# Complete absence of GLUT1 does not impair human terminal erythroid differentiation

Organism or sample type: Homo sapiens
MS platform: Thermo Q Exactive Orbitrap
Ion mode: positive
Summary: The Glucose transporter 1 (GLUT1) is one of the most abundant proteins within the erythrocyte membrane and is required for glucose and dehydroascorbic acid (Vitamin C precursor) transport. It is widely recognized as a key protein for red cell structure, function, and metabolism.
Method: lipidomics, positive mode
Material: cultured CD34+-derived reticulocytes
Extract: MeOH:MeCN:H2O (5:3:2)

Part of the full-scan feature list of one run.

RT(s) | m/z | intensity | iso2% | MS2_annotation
17 | 315.0173 | 1.0e7 | 15 |
17 | 409.1829 | 8.4e6 | - |
17 | 805.4179 | 8.2e6 | 15 |
17 | 164.9299 | 5.3e6 | - |
17 | 849.4442 | 4.6e6 | 15 |
17 | 365.1568 | 4.6e6 | - |
17 | 246.9508 | 4.1e6 | - |
17 | 321.1306 | 2.8e6 | - |
17 | 893.4705 | 2.5e6 | - |
17 | 225.0343 | 2.2e6 | - |
17 | 482.8924 | 2.2e6 | - |
17 | 277.1044 | 2.1e6 | - |
17 | 263.1363 | 2.0e6 | - |
17 | 400.8893 | 1.9e6 | - |
17 | 484.8892 | 1.4e6 | - |
17 | 384.9152 | 1.3e6 | - |
17 | 439.0052 | 1.3e6 | - |
17 | 402.8862 | 1.3e6 | - |
17 | 466.9185 | 1.3e6 | - |
17 | 476.8188 | 1.2e6 | - |
17 | 500.8632 | 1.2e6 | - |
17 | 564.8955 | 1.2e6 | - |
17 | 416.8630 | 1.1e6 | - |
17 | 937.4962 | 1.1e6 | - |
17 | 418.8601 | 1.1e6 | - |
17 | 326.9567 | 1.0e6 | - |
17 | 521.0083 | 9.9e5 | - |
17 | 566.8927 | 9.8e5 | - |
17 | 410.9566 | 9.3e5 | - |
17 | 454.9789 | 8.9e5 | - |
17 | 386.9121 | 7.6e5 | - |
17 | 468.9153 | 7.3e5 | - |
17 | 505.0343 | 7.3e5 | - |
17 | 548.9215 | 6.7e5 | - |
17 | 318.8027 | 5.9e5 | - |
17 | 344.9276 | 5.8e5 | - |
17 | 441.0022 | 5.4e5 | - |
17 | 150.9767 | 4.2e5 | - |
17 | 254.8363 | 4.1e5 | - |
18 | 276.9016 | 7.4e6 | - |
18 | 365.0727 | 5.2e6 | - |
18 | 180.9038 | 4.7e6 | - |
18 | 424.9336 | 4.0e6 | - |
18 | 381.0465 | 3.9e6 | - |
18 | 447.0757 | 3.6e6 | - |
18 | 506.9371 | 3.5e6 | - |
18 | 292.8755 | 3.5e6 | - |
18 | 278.8990 | 3.4e6 | - |
18 | 522.9109 | 3.1e6 | - |
18 | 463.0496 | 3.0e6 | - |
18 | 597.0103 | 2.9e6 | - |
18 | 440.9077 | 2.8e6 | - |
18 | 408.9598 | 2.7e6 | - |
18 | 490.9629 | 2.4e6 | - |
18 | 588.9399 | 2.2e6 | - |
18 | 294.8731 | 1.8e6 | - |
18 | 604.9135 | 1.7e6 | - |
18 | 498.8663 | 1.6e6 | - |
18 | 426.9308 | 1.5e6 | - |
18 | 524.9080 | 1.5e6 | - |
18 | 241.0082 | 1.5e6 | - |
18 | 508.9340 | 1.4e6 | - |
18 | 538.8848 | 1.4e6 | - |
18 | 442.9047 | 1.4e6 | - |
18 | 342.9308 | 1.4e6 | - |
18 | 670.9425 | 1.3e6 | - |
18 | 572.9661 | 1.3e6 | - |
18 | 456.8817 | 1.2e6 | - |
18 | 686.9164 | 1.2e6 | - |
18 | 627.0556 | 1.2e6 | - |
18 | 611.0816 | 1.1e6 | - |
18 | 620.8873 | 1.1e6 | - |
18 | 580.8692 | 1.1e6 | - |
18 | 606.9117 | 9.6e5 | - |
18 | 561.0267 | 8.3e5 | - |
18 | 702.8902 | 8.1e5 | - |
18 | 590.9376 | 8.0e5 | - |
18 | 358.9045 | 7.7e5 | - |
18 | 768.9186 | 7.7e5 | - |
18 | 342.8473 | 7.6e5 | - |
18 | 709.0586 | 7.3e5 | - |
18 | 540.8819 | 7.3e5 | - |
18 | 693.0848 | 6.8e5 | - |
18 | 643.0297 | 6.7e5 | - |
18 | 654.9686 | 6.5e5 | - |
18 | 603.0109 | 6.4e5 | - |
18 | 326.8732 | 5.4e5 | - |
18 | 725.0323 | 5.2e5 | - |
18 | 458.8789 | 5.2e5 | - |
18 | 536.9826 | 4.8e5 | - |
18 | 313.9986 | 4.2e5 | - |
19 | 268.9981 | 4.5e7 | - |
19 | 284.9721 | 4.0e7 | 7 |
19 | 186.9952 | 1.9e7 | - |
19 | 300.9461 | 1.3e7 | - |
19 | 202.9691 | 1.3e7 | - |
19 | 448.9782 | 1.2e7 | - |
19 | 433.0043 | 1.0e7 | - |
19 | 366.9752 | 8.5e6 | - |
19 | 136.9401 | 8.3e6 | - |
19 | 530.9814 | 7.9e6 | - |
19 | 464.9523 | 6.9e6 | - |
19 | 515.0075 | 6.7e6 | - |
19 | 218.9431 | 6.4e6 | - |
19 | 351.0012 | 5.6e6 | - |
19 | 546.9553 | 4.9e6 | - |
19 | 382.9490 | 4.9e6 | - |
19 | 612.9842 | 3.4e6 | - |
19 | 316.9201 | 2.9e6 | - |
19 | 196.8778 | 2.7e6 | - |
19 | 628.9581 | 2.5e6 | - |
19 | 480.9262 | 2.1e6 | - |
19 | 562.9292 | 2.0e6 | - |
19 | 302.9441 | 1.9e6 | - |
19 | 694.9869 | 1.9e6 | - |
19 | 679.0131 | 1.3e6 | - |
19 | 398.9231 | 1.3e6 | - |
19 | 366.8918 | 1.3e6 | - |
19 | 138.9382 | 1.2e6 | - |
19 | 350.9178 | 1.0e6 | - |
19 | 220.9413 | 9.6e5 | - |
19 | 204.9674 | 9.3e5 | - |
19 | 234.9170 | 7.8e5 | - |
19 | 382.8656 | 6.7e5 | - |
19 | 262.9068 | 6.6e5 | - |
19 | 308.9334 | 6.1e5 | - |
19 | 246.9330 | 6.0e5 | - |
19 | 358.8212 | 5.9e5 | - |
19 | 212.8517 | 5.9e5 | - |
19 | 146.0188 | 4.6e5 | - |
19 | 344.9100 | 4.6e5 | - |
19 | 242.9616 | 3.9e5 | - |
19 | 198.8759 | 3.8e5 | - |
19 | 262.8414 | 3.0e5 | - |
19 | 289.1407 | 2.9e5 | - |
19 | 370.8682 | 2.7e5 | - |
20 | 142.9480 | 1.7e6 | - |
20 | 144.9274 | 6.8e5 | - |
20 | 158.9219 | 5.3e5 | - |
20 | 332.9121 | 4.1e5 | - |
20 | 278.8811 | 3.4e5 | - |
20 | 191.0766 | 2.8e5 | - |
20 | 354.8943 | 2.6e5 | - |
20 | 379.1305 | 2.5e5 | - |
20 | 403.9968 | 2.1e5 | - |
20 | 388.0226 | 2.0e5 | - |
22 | 268.1881 | 6.8e5 | - |
22 | 411.2964 | 5.7e5 | - |
22 | 310.9303 | 5.6e5 | - |
22 | 344.0588 | 5.5e5 | - | C11H15NNaO10+
22 | 326.9043 | 3.8e5 | - |
22 | 348.8861 | 3.6e5 | - |
22 | 382.0146 | 2.3e5 | - |
22 | 453.1260 | 2.2e5 | - |
22 | 247.0039 | 2.1e5 | - |
22 | 360.0326 | 1.8e5 | - |
23 | 311.1851 | 1.6e6 | - |
23 | 333.1670 | 1.1e6 | - |
23 | 349.1411 | 7.0e5 | - |
23 | 355.1490 | 6.2e5 | - |
23 | 371.1229 | 5.1e5 | - |
23 | 523.3143 | 4.1e5 | - |
23 | 485.3585 | 4.0e5 | - |
23 | 237.1123 | 2.7e5 | - |
23 | 293.1742 | 2.7e5 | - |
23 | 362.9850 | 2.5e5 | - |
23 | 529.9865 | 2.4e5 | - |
23 | 147.1128 | 2.4e5 | - | C6H15N2O2+
23 | 184.0734 | 2.3e5 | - |
23 | 217.1428 | 2.2e5 | - |
23 | 329.0069 | 1.8e5 | - |
23 | 304.9223 | 1.7e5 | - |
24 | 615.1794 | 5.1e6 | - |
24 | 282.2039 | 3.2e6 | - |
24 | 298.1779 | 2.7e6 | - |
24 | 228.1958 | 1.3e6 | - | C13H26NO2+
24 | 288.9484 | 8.1e5 | - |
24 | 295.1903 | 6.9e5 | - |
24 | 250.1777 | 6.2e5 | - |
24 | 322.0771 | 2.9e5 | - |
24 | 428.0367 | 2.6e5 | - |
25 | 339.1543 | 2.1e6 | - |
25 | 355.1280 | 1.5e6 | - |
25 | 437.1311 | 4.3e5 | - |
25 | 421.1571 | 3.9e5 | - |
25 | 371.1020 | 3.2e5 | - |
25 | 317.1722 | 2.2e5 | - |
25 | 322.9928 | 1.7e5 | - |
27 | 189.0862 | 1.1e6 | - |
27 | 353.0922 | 1.0e6 | - |
27 | 266.9665 | 8.6e5 | - |
27 | 369.0662 | 8.5e5 | - |
27 | 271.0891 | 6.9e5 | - |
27 | 426.3212 | 4.6e5 | - |
27 | 287.0631 | 4.2e5 | - |
27 | 508.0031 | 3.9e5 | - |
27 | 435.0954 | 3.2e5 | - |
27 | 451.0693 | 3.1e5 | - |
27 | 205.0602 | 2.5e5 | - |
27 | 533.0725 | 2.1e5 | - |
28 | 188.2009 | 2.3e5 | - |
31 | 239.1265 | 2.8e5 | - |
32 | 225.1486 | 1.7e6 | - |
32 | 247.1305 | 3.0e5 | - |
32 | 425.1361 | 2.4e5 | - |
35 | 266.1387 | 2.1e5 | - |
37 | 366.2637 | 2.5e5 | - |
38 | 323.1591 | 1.8e7 | 2 |
38 | 339.1331 | 1.3e7 | 7 |
38 | 296.2219 | 9.7e6 | - |
38 | 317.1513 | 3.3e6 | - |
38 | 601.3472 | 2.8e6 | - |
38 | 405.1622 | 2.8e6 | - |
38 | 355.1069 | 2.8e6 | 14 |
38 | 421.1360 | 2.3e6 | 6 |
38 | 301.1771 | 2.1e6 | - |
38 | 487.1654 | 8.6e5 | - |
38 | 167.0702 | 7.3e5 | - | C9H11O3+
38 | 503.1393 | 7.3e5 | - |
38 | 437.1102 | 6.0e5 | - |
38 | 397.0917 | 4.3e5 | - |
38 | 381.1178 | 4.3e5 | - |
38 | 227.1276 | 3.0e5 | - |
38 | 443.1180 | 2.8e5 | - |
38 | 361.1858 | 2.8e5 | - |
38 | 283.1902 | 2.7e5 | - |
38 | 149.0597 | 2.6e5 | - |
38 | 519.1136 | 2.4e5 | - |
38 | 569.1685 | 2.1e5 | - |
38 | 585.1423 | 2.0e5 | - |
42 | 473.2646 | 3.9e6 | 5 |
42 | 453.1673 | 2.1e6 | 6 |
42 | 415.2114 | 1.0e6 | - |
42 | 599.3900 | 3.4e5 | - |
42 | 437.1934 | 2.6e5 | - |
42 | 432.2380 | 2.3e5 | - |
42 | 188.1758 | 1.9e5 | - |
45 | 259.1692 | 6.3e5 | - |
45 | 211.1692 | 2.9e5 | - |
45 | 257.2335 | 2.1e5 | - |
45 | 195.1016 | 1.9e5 | - |
46 | 267.1224 | 1.0e7 | 2 |
46 | 435.2140 | 7.3e6 | 6 |
46 | 341.1957 | 5.2e6 | - |
46 | 414.2847 | 3.8e6 | - |
46 | 285.1330 | 3.7e6 | - |
46 | 419.2400 | 3.4e6 | - |
46 | 397.2582 | 3.3e6 | - |
46 | 323.1850 | 2.3e6 | - |
46 | 158.1652 | 1.2e6 | - | C8H20N3+
46 | 455.3112 | 4.4e5 | - |
46 | 594.1601 | 4.0e5 | - |
46 | 379.2477 | 2.8e5 | - |
46 | 357.2785 | 2.0e5 | - |
47 | 343.2954 | 2.0e6 | - |
47 | 240.2320 | 6.9e5 | - |
47 | 381.2512 | 5.8e5 | - |
47 | 365.2775 | 4.7e5 | - |
47 | 165.0510 | 4.2e5 | 14 |
49 | 384.7720 | 4.1e5 | - |
50 | 370.2589 | 2.4e5 | - |
54 | 301.2851 | 2.7e5 | - |
54 | 467.3959 | 1.7e5 | - |
55 | 274.2741 | 6.2e5 | - |
55 | 225.1084 | 2.5e5 | - |
57 | 181.0285 | 3.1e5 | - |
57 | 768.5368 | 2.7e5 | - |
58 | 200.2374 | 1.4e6 | - |
58 | 223.0637 | 2.1e5 | - |
59 | 234.0522 | 2.0e5 | - |
64 | 214.2529 | 6.8e6 | 1 |
64 | 184.0819 | 6.9e5 | - |
67 | 304.2998 | 1.9e6 | 3 | C21H38N [M]+
67 | 230.2479 | 9.8e5 | - |
73 | 378.2403 | 9.1e5 | 3 |
75 | 460.2937 | 6.0e5 | - |
75 | 313.1433 | 2.4e5 | - |
75 | 492.3895 | 2.1e5 | - |
75 | 335.1253 | 1.7e5 | - |
76 | 448.3633 | 2.3e5 | - |
77 | 371.3268 | 1.4e6 | - |
77 | 279.1591 | 8.0e5 | - |
77 | 301.1410 | 6.0e5 | - |
77 | 268.2634 | 3.3e5 | - |
77 | 317.1150 | 2.3e5 | - |
77 | 205.0860 | 1.9e5 | - |
80 | 244.1394 | 3.4e5 | - |
80 | 299.3058 | 1.9e5 | - |
81 | 227.2230 | 1.7e6 | - | C12H27N4+
81 | 199.9991 | 4.2e5 | - |
83 | 399.2507 | 5.5e5 | - | C18H39O7P [M+H]+
83 | 713.4218 | 4.4e5 | - |
83 | 441.7881 | 3.0e5 | - |
83 | 457.3039 | 2.2e5 | - |
84 | 298.3469 | 7.5e5 | - |
85 | 228.2686 | 3.0e6 | - |
86 | 200.0594 | 3.2e5 | - |
86 | 277.1756 | 2.8e5 | - |
88 | 380.2559 | 1.2e7 | 3 | SPBP 18:1;O2, C18H38NO5P [M+H]+
88 | 264.2685 | 2.8e6 | 2 | C18H34N+
88 | 362.2453 | 8.2e5 | - |
88 | 402.2379 | 7.2e5 | - |
88 | 882.5680 | 3.2e5 | 20 |
88 | 418.2116 | 2.1e5 | - |
88 | 678.4785 | 1.8e5 | - |
89 | 452.2771 | 2.5e5 | - |
89 | 634.4524 | 1.8e5 | - |
90 | 332.3310 | 3.1e6 | - | C23H42N [M]+
90 | 223.0636 | 1.7e5 | - |
92 | 526.2929 | 3.2e5 | - |
92 | 313.3212 | 2.6e5 | - |
92 | 482.3240 | 2.3e5 | - |
92 | 297.0824 | 2.2e5 | - |
92 | 541.3517 | 2.2e5 | - |
92 | 339.2893 | 2.2e5 | - |
93 | 242.2841 | 6.0e6 | 1 |
93 | 502.2927 | 3.3e6 | 5 |
93 | 361.2735 | 2.8e5 | - |
94 | 520.3399 | 3.0e6 | 5 |
94 | 526.3611 | 2.5e5 | - |
94 | 1051.7150 | 1.7e5 | 21 |
96 | 382.2716 | 3.7e6 | 3 |
96 | 258.2791 | 2.8e6 | - |
96 | 404.2537 | 1.8e5 | - |
97 | 400.3420 | 2.0e6 | - | C23H46NO4+
97 | 281.2951 | 1.9e6 | - |
97 | 314.3417 | 2.8e5 | - |
97 | 466.3291 | 2.0e5 | - |
98 | 282.2791 | 3.4e5 | - |
98 | 300.2897 | 1.7e5 | - |
100 | 328.3209 | 1.7e6 | - |
100 | 666.4337 | 2.9e5 | - |
100 | 512.4159 | 1.9e5 | - |
101 | 284.3311 | 8.6e5 | - |
101 | 546.3553 | 5.4e5 | - | LPC 20:3, C28H52NO7P [M+H]+
101 | 468.3897 | 2.0e5 | - |
102 | 496.3395 | 3.0e7 | 5 |
102 | 326.3780 | 2.4e6 | - |
102 | 426.3574 | 1.4e6 | - | CAR 18:1, C25H47NO4 [M+H]+
102 | 518.3215 | 1.2e6 | - | LPC 16:0, C24H50NO7P [M+Na]+
102 | 402.3576 | 8.8e5 | - |
102 | 594.3762 | 8.3e5 | - |
102 | 466.2928 | 7.8e5 | - | LPE 17:1, C22H44NO7P [M+H]+
102 | 327.3368 | 5.4e5 | - |
102 | 534.2955 | 4.7e5 | - |
102 | 580.3607 | 2.5e5 | - |
102 | 424.3630 | 1.7e5 | - |
103 | 414.3577 | 3.8e5 | - | CAR 17:0, C24H47NO4 [M+H]+
103 | 331.3106 | 2.3e5 | - |
103 | 678.4336 | 2.2e5 | - |
105 | 454.2928 | 2.2e6 | - | LPE 16:0, C21H44NO7P [M+H]+
105 | 526.3142 | 1.5e6 | - |
105 | 583.3241 | 1.4e6 | - |
105 | 601.3346 | 7.8e5 | - |
105 | 341.3050 | 4.8e5 | - |
105 | 610.3348 | 4.6e5 | - |
105 | 538.3147 | 2.6e5 | - |
106 | 475.2973 | 2.5e6 | - |
106 | 533.3502 | 1.4e6 | - |
106 | 624.3504 | 1.4e6 | - |
106 | 552.3296 | 6.3e5 | - |
106 | 622.4079 | 1.9e5 | - |
107 | 522.3555 | 6.2e6 | 5 |
107 | 330.3365 | 2.1e6 | - |
107 | 346.3316 | 3.0e5 | - |
107 | 256.2998 | 2.8e5 | - |
107 | 544.3374 | 2.5e5 | - |
107 | 482.4053 | 2.1e5 | - |
107 | 491.2928 | 2.0e5 | - |
107 | 251.0467 | 1.7e5 | - |
109 | 480.3087 | 1.2e6 | - |
109 | 360.3624 | 1.0e6 | - | C25H46N [M]+
109 | 480.3448 | 6.4e5 | - |
109 | 652.3821 | 4.4e5 | - | C31H59NO11P+
109 | 636.4234 | 3.9e5 | - | C32H63NO9P+
109 | 578.3454 | 3.1e5 | - |
109 | 580.3613 | 3.1e5 | - |
109 | 572.3713 | 1.9e5 | - | LPC 22:4, C30H54NO7P [M+H]+
110 | 482.3608 | 1.2e6 | - | C24H53NO6P+
110 | 508.3039 | 2.4e5 | - |
110 | 463.1307 | 1.8e5 | - |
111 | 510.3558 | 2.5e6 | 5 |
111 | 650.4390 | 1.7e6 | 8 |
111 | 438.3790 | 2.0e5 | - |
111 | 583.3773 | 2.0e5 | - |
113 | 690.4574 | 3.9e5 | - |
113 | 680.4495 | 2.5e5 | - |
113 | 300.2898 | 2.5e5 | - |
114 | 508.3766 | 1.0e6 | - |
114 | 608.3926 | 2.9e5 | - |
115 | 309.3264 | 1.1e6 | - |
115 | 327.3006 | 4.4e5 | - | C19H39N2O2+
115 | 494.3606 | 1.7e5 | - |
117 | 428.3734 | 1.3e6 | - |
117 | 270.3154 | 7.1e5 | - |
117 | 464.3137 | 5.2e5 | - |
117 | 694.4647 | 4.9e5 | - | C35H69NO10P [M]+
118 | 286.3103 | 4.7e5 | - |
118 | 778.5580 | 2.1e5 | - |
119 | 532.3397 | 3.4e5 | - | LPE 22:3, C27H50NO7P [M+H]+
